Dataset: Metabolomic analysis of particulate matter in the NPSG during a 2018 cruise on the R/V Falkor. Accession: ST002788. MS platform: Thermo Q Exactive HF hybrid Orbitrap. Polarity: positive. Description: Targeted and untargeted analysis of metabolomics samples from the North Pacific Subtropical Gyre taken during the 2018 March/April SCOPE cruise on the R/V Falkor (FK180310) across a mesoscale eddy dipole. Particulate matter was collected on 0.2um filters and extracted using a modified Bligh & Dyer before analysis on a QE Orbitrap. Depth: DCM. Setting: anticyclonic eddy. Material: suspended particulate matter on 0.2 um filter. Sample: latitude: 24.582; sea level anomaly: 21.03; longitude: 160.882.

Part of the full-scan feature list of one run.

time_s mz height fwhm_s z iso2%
106 172.133 7.7e5 24 - -
106 432.280 4.8e5 6 1 -
107 109.102 6.4e5 475 - -
108 388.254 7.5e5 6 1 -
109 226.180 1.2e6 7 1 -
109 244.191 8.6e5 7 1 -
109 289.249 2.6e5 7 - -
111 344.228 1.2e6 7 1 -
113 300.202 1.3e6 6 1 -
113 283.175 5.5e5 7 - -
116 262.165 4.4e5 440 - -
116 212.165 2.9e5 6 - -
117 239.149 1.4e6 6 1 -
117 256.175 5.7e5 6 - -
119 167.107 2.9e5 478 - -
121 195.123 2.0e6 5 1 -
121 155.107 3.2e5 478 - -
121 246.170 2.8e5 427 - -
122 183.102 7.8e5 473 1 -
122 95.086 7.7e5 478 - -
122 227.128 5.3e5 475 - -
122 198.149 4.4e5 5 - -
122 165.091 3.5e5 466 - -
122 210.160 2.9e5 5 - -
123 138.091 7.7e6 129 1 -
123 239.139 5.2e5 9 - -
124 202.180 6.4e5 13 - -
124 185.081 2.8e5 8 - -
125 118.065 6.8e5 482 - -
125 124.076 5.2e5 158 - -
125 212.128 3.1e5 23 - -
126 152.071 2.3e6 15 1 -
130 151.097 6.3e5 22 - -
130 168.123 2.9e5 21 - -
135 206.139 5.9e5 21 - -
135 130.086 4.1e5 474 - -
136 200.128 2.8e5 40 - -
140 182.118 1.0e6 31 - -
149 123.055 4.2e5 22 - -
175 188.128 4.0e5 60 - -
178 252.109 3.3e5 18 - -
179 144.982 4.2e6 98 1 45
179 235.913 5.7e5 36 - -
180 233.915 6.5e5 42 - -
188 121.040 5.4e5 20 - -
188 139.050 3.8e5 20 - -
189 171.084 2.8e6 16 1 -
190 153.074 2.1e6 16 1 -
194 150.113 6.9e5 24 - -
196 124.039 4.5e5 20 - -
210 181.127 3.7e5 22 - -
213 273.089 2.6e6 18 1 -
213 268.104 2.0e6 18 1 -
213 141.047 3.0e5 18 - -
221 123.100 5.4e5 316 - -
227 388.036 9.0e5 15 - -
228 138.056 4.0e7 15 1 -
228 136.062 4.6e6 15 1 -
228 137.059 6.4e5 15 - -
228 139.053 5.2e5 15 - -
228 433.094 3.2e5 15 - -
238 179.107 3.5e5 481 - -
245 181.102 4.2e5 17 - -
249 181.122 2.9e5 479 - -
262 166.086 3.5e5 35 - -
265 154.053 4.6e5 15 - -
273 97.065 1.2e6 480 - -
274 248.149 3.3e5 477 - -
276 186.113 3.1e5 32 - -
289 112.051 1.5e6 17 1 -
289 137.046 1.0e6 19 1 -
297 144.102 3.0e6 21 - -
302 206.139 3.9e5 24 - -
303 132.102 6.9e6 22 1 -
312 157.097 1.2e6 22 1 -
312 151.144 2.9e5 14 - -
312 76.076 2.2e7 20 1 -
313 401.125 3.3e5 12 - -
314 130.159 1.2e6 19 1 -
314 162.112 6.3e5 24 - -
314 127.076 2.8e5 179 - -
321 127.073 9.8e5 18 - -
321 392.228 3.1e5 439 - -
322 117.049 1.1e7 16 1 2
322 112.051 1.9e6 16 1 -
323 92.037 6.5e5 497 - -
323 233.089 4.0e5 14 - -
327 90.092 7.6e5 17 - -
329 336.202 6.5e5 433 - -
332 181.011 4.8e7 21 1 -
332 179.005 3.2e6 21 - -
332 180.008 1.0e6 20 - -
332 355.934 6.3e5 233 - -
332 137.096 5.4e5 478 - -
332 211.133 4.4e5 479 - -
332 378.212 3.7e5 427 - -
333 122.097 6.1e6 604 - -
333 235.913 4.5e5 224 - -
333 276.144 3.0e5 476 - -
333 121.101 5.9e5 478 - -
